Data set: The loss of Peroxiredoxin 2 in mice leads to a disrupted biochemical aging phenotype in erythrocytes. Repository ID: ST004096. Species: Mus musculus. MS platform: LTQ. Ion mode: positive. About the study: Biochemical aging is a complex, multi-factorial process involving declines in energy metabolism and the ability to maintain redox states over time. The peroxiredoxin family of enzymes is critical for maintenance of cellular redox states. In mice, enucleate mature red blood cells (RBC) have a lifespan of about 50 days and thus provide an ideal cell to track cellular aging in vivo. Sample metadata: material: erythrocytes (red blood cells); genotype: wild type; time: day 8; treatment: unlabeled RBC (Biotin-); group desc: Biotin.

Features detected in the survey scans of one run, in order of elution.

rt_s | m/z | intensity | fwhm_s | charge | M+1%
322 | 770.6 | 2.1e4 | 3 | - | -
322 | 862.5 | 1.8e4 | 8 | - | -
322 | 773.4 | 1.7e4 | 6 | - | -
322 | 876.4 | 1.7e4 | 5 | - | -
322 | 462.6 | 1.1e4 | 3 | - | -
322 | 271.1 | 5.7e4 | 2 | - | -
322 | 650.3 | 5.5e4 | 7 | 1 | 62
322 | 287.2 | 4.9e4 | 2 | - | -
322 | 241.2 | 4.1e4 | 4 | - | -
322 | 785.4 | 4.0e4 | 6 | - | -
322 | 343.3 | 3.9e4 | 6 | - | -
322 | 658.3 | 2.6e4 | 3 | - | -
322 | 486.1 | 2.3e4 | 5 | - | -
322 | 282.3 | 2.0e4 | 13 | - | -
323 | 303.4 | 5.2e4 | 3 | - | -
323 | 436.1 | 4.4e4 | 5 | - | -
323 | 309.2 | 4.3e4 | 2 | - | -
323 | 716.3 | 4.2e4 | 3 | - | -
323 | 788.4 | 3.1e4 | 3 | - | -
323 | 778.9 | 2.5e4 | 4 | - | -
323 | 532.3 | 2.3e4 | 2 | - | -
323 | 860.5 | 2.3e4 | 9 | - | -
323 | 576.3 | 2.0e4 | 5 | - | -
323 | 691.1 | 1.3e4 | 2 | - | -
323 | 857.3 | 1.2e4 | 2 | - | -
323 | 286.2 | 5.1e4 | 9 | - | -
323 | 337.1 | 4.2e4 | 5 | - | -
323 | 757.5 | 2.6e4 | 12 | - | -
323 | 480.2 | 2.1e4 | 5 | - | -
323 | 577.4 | 1.7e4 | 7 | - | -
323 | 517.5 | 1.7e4 | 8 | - | -
323 | 852.6 | 1.3e4 | 3 | - | -
323 | 600.3 | 8.5e3 | 4 | - | -
324 | 414.2 | 7.1e4 | 2 | - | -
324 | 696.4 | 6.4e4 | 3 | - | -
324 | 412.4 | 4.8e4 | 4 | - | -
324 | 264.1 | 4.4e4 | 3 | - | -
324 | 234.1 | 4.1e4 | 14 | - | -
324 | 718.1 | 3.0e4 | 3 | - | -
324 | 416.2 | 2.7e4 | 5 | - | -
324 | 820.4 | 2.3e4 | 8 | - | -
324 | 609.7 | 2.2e4 | 2 | - | -
324 | 537.4 | 2.2e4 | 6 | - | -
324 | 491.4 | 2.0e4 | 8 | - | -
324 | 867.9 | 1.5e4 | 6 | - | -
324 | 664.3 | 1.4e4 | 3 | - | -
324 | 191.2 | 1.3e4 | 5 | - | -
324 | 221.2 | 1.3e4 | 6 | - | -
324 | 879.1 | 1.2e4 | 4 | - | -
324 | 720.4 | 4.2e4 | 4 | 1 | 47
324 | 859.5 | 3.8e4 | 3 | - | -
324 | 236.2 | 2.9e4 | 4 | - | -
324 | 469.2 | 2.7e4 | 5 | - | -
324 | 493.4 | 2.7e4 | 5 | - | -
324 | 306.2 | 2.2e4 | 6 | - | -
324 | 731.8 | 1.6e4 | 4 | - | -
324 | 233.3 | 1.5e4 | 4 | - | -
324 | 856.1 | 1.5e4 | 3 | - | -
324 | 192.2 | 1.4e4 | 6 | - | -
324 | 352.3 | 4.8e4 | 6 | - | -
324 | 794.5 | 4.1e4 | 8 | 1 | 70
324 | 815.6 | 3.5e4 | 4 | - | -
324 | 843.4 | 3.2e4 | 4 | 1 | 62
324 | 255.2 | 3.1e4 | 14 | - | -
324 | 673.5 | 2.2e4 | 2 | - | -
324 | 790.6 | 2.2e4 | 4 | - | -
324 | 808.6 | 2.2e4 | 3 | - | -
324 | 787.4 | 2.2e4 | 4 | - | -
324 | 830.9 | 2.1e4 | 4 | - | -
324 | 748.7 | 1.9e4 | 3 | - | -
324 | 619.5 | 1.7e4 | 2 | - | -
324 | 865.8 | 1.6e4 | 3 | - | -
324 | 559.4 | 1.4e4 | 4 | - | -
325 | 316.2 | 4.8e4 | 8 | - | -
325 | 519.6 | 3.3e4 | 2 | - | -
325 | 452.2 | 3.0e4 | 6 | - | -
325 | 729.7 | 2.6e4 | 2 | 1 | 64
325 | 514.2 | 2.5e4 | 4 | - | -
325 | 845.6 | 2.3e4 | 2 | - | -
325 | 903.6 | 1.7e4 | 5 | - | -
325 | 829.7 | 1.6e4 | 4 | - | -
325 | 792.5 | 1.5e4 | 3 | - | -
325 | 873.6 | 1.3e4 | 4 | - | -
325 | 193.2 | 1.2e4 | 6 | - | -
325 | 190.2 | 9.1e3 | 5 | - | -
325 | 299.2 | 4.7e4 | 11 | - | -
325 | 488.3 | 4.0e4 | 5 | - | -
325 | 569.3 | 3.8e4 | 1 | - | -
325 | 534.3 | 3.7e4 | 2 | 1 | 52
325 | 535.9 | 2.2e4 | 9 | - | -
325 | 732.5 | 1.8e4 | 6 | - | -
325 | 643.5 | 1.4e4 | 4 | - | -
325 | 915.2 | 1.0e4 | 3 | - | -
326 | 494.5 | 4.0e4 | 5 | - | -
326 | 374.2 | 2.6e4 | 4 | - | -
326 | 582.3 | 2.0e4 | 4 | - | -
326 | 861.4 | 2.0e4 | 6 | - | -
326 | 779.6 | 1.8e4 | 4 | - | -
326 | 750.6 | 1.4e4 | 4 | - | -
326 | 587.2 | 1.1e4 | 4 | - | -
326 | 438.3 | 5.8e4 | 2 | - | -
326 | 263.3 | 4.3e4 | 2 | - | -
326 | 494.3 | 4.0e4 | 5 | - | -
326 | 561.3 | 3.2e4 | 2 | - | -
326 | 516.3 | 1.9e4 | 10 | - | -
326 | 870.6 | 1.6e4 | 8 | - | -
327 | 854.5 | 4.6e4 | 2 | 1 | 53
327 | 859.5 | 3.8e4 | 2 | - | -
327 | 467.5 | 3.1e4 | 2 | - | -
327 | 800.5 | 2.6e4 | 3 | - | -
327 | 776.0 | 2.6e4 | 4 | - | -
327 | 773.8 | 2.1e4 | 5 | - | -
327 | 540.4 | 1.8e4 | 3 | - | -
327 | 744.5 | 1.7e4 | 4 | - | -
327 | 703.3 | 1.6e4 | 5 | - | -
327 | 486.2 | 4.3e4 | 3 | - | -
327 | 771.5 | 4.2e4 | 2 | - | -
327 | 319.2 | 3.7e4 | 4 | - | -
327 | 898.5 | 2.7e4 | 4 | - | -
327 | 828.8 | 1.7e4 | 3 | - | -
327 | 539.5 | 1.4e4 | 4 | - | -
327 | 143.2 | 1.2e4 | 4 | - | -
327 | 849.8 | 1.1e4 | 4 | - | -
327 | 894.0 | 1.0e4 | 4 | - | -
327 | 902.4 | 9.2e3 | 5 | - | -
328 | 457.4 | 5.3e4 | 2 | - | -
328 | 683.6 | 5.3e4 | 2 | 1 | 45
328 | 554.0 | 5.0e4 | 2 | - | -
328 | 727.5 | 2.6e4 | 3 | - | -
328 | 841.6 | 2.4e4 | 3 | - | -
328 | 647.0 | 2.0e4 | 4 | - | -
328 | 758.5 | 1.9e4 | 5 | - | -
328 | 752.8 | 1.7e4 | 3 | - | -
328 | 220.2 | 9.9e3 | 2 | - | -
328 | 639.4 | 6.7e4 | 2 | 1 | 41
328 | 424.2 | 6.5e4 | 4 | - | -
328 | 175.1 | 2.1e4 | 16 | - | -
328 | 570.2 | 2.1e4 | 7 | - | -
328 | 801.5 | 1.8e4 | 5 | - | -
328 | 802.6 | 1.8e4 | 4 | - | -
328 | 212.2 | 1.7e4 | 3 | - | -
328 | 869.5 | 1.7e4 | 2 | - | -
328 | 622.2 | 1.7e4 | 6 | - | -
328 | 562.2 | 1.4e4 | 9 | - | -
328 | 793.6 | 1.1e4 | 2 | - | -
328 | 435.5 | 5.3e4 | 6 | - | -
328 | 432.3 | 3.9e4 | 3 | - | -
328 | 741.4 | 3.9e4 | 3 | - | -
328 | 762.5 | 2.8e4 | 2 | - | -
328 | 629.4 | 2.5e4 | 3 | - | -
328 | 839.3 | 2.3e4 | 2 | - | -
328 | 231.2 | 1.8e4 | 9 | - | -
328 | 803.3 | 1.7e4 | 3 | - | -
328 | 653.3 | 1.5e4 | 9 | - | -
328 | 611.3 | 1.4e4 | 2 | - | -
328 | 581.6 | 1.4e4 | 3 | - | -
328 | 701.4 | 1.4e4 | 2 | - | -
328 | 163.2 | 1.2e4 | 8 | - | -
328 | 632.4 | 1.0e4 | 4 | - | -
328 | 876.4 | 9.8e3 | 4 | - | -
329 | 484.3 | 5.3e4 | 4 | - | -
329 | 326.2 | 5.0e4 | 3 | - | -
329 | 740.3 | 4.3e4 | 7 | - | -
329 | 435.2 | 4.0e4 | 7 | - | -
329 | 629.9 | 4.0e4 | 3 | - | -
329 | 647.2 | 3.6e4 | 3 | - | -
329 | 462.4 | 3.2e4 | 3 | - | -
329 | 826.4 | 2.9e4 | 6 | - | -
329 | 760.6 | 2.2e4 | 2 | - | -
329 | 776.6 | 2.1e4 | 4 | - | -
329 | 228.3 | 2.1e4 | 7 | - | -
329 | 625.3 | 1.5e4 | 5 | - | -
329 | 770.1 | 1.4e4 | 3 | - | -
329 | 233.2 | 1.2e4 | 2 | - | -
329 | 475.4 | 5.8e4 | 2 | - | -
329 | 365.1 | 4.4e4 | 2 | - | -
329 | 321.2 | 4.2e4 | 6 | - | -
329 | 646.4 | 3.6e4 | 3 | - | -
329 | 364.1 | 2.8e4 | 3 | - | -
329 | 578.5 | 2.7e4 | 4 | - | -
329 | 736.3 | 2.4e4 | 7 | - | -
329 | 739.6 | 2.3e4 | 3 | - | -
329 | 748.8 | 1.6e4 | 2 | - | -
329 | 649.2 | 1.4e4 | 2 | - | -
329 | 756.5 | 5.5e4 | 7 | - | -
329 | 799.5 | 3.0e4 | 2 | - | -
329 | 568.1 | 2.7e4 | 3 | - | -
329 | 777.7 | 2.6e4 | 4 | - | -
329 | 244.2 | 1.9e4 | 7 | - | -
329 | 885.3 | 1.4e4 | 4 | - | -
329 | 618.3 | 1.4e4 | 4 | - | -
329 | 759.5 | 1.4e4 | 5 | - | -
329 | 923.4 | 1.2e4 | 3 | - | -
329 | 158.3 | 1.2e4 | 14 | - | -
330 | 410.6 | 6.8e4 | 4 | - | -
330 | 451.2 | 3.5e4 | 4 | - | -
330 | 770.9 | 2.1e4 | 3 | - | -
330 | 565.6 | 1.4e4 | 2 | - | -
330 | 576.4 | 1.3e4 | 7 | - | -
330 | 179.3 | 9.8e3 | 2 | - | -
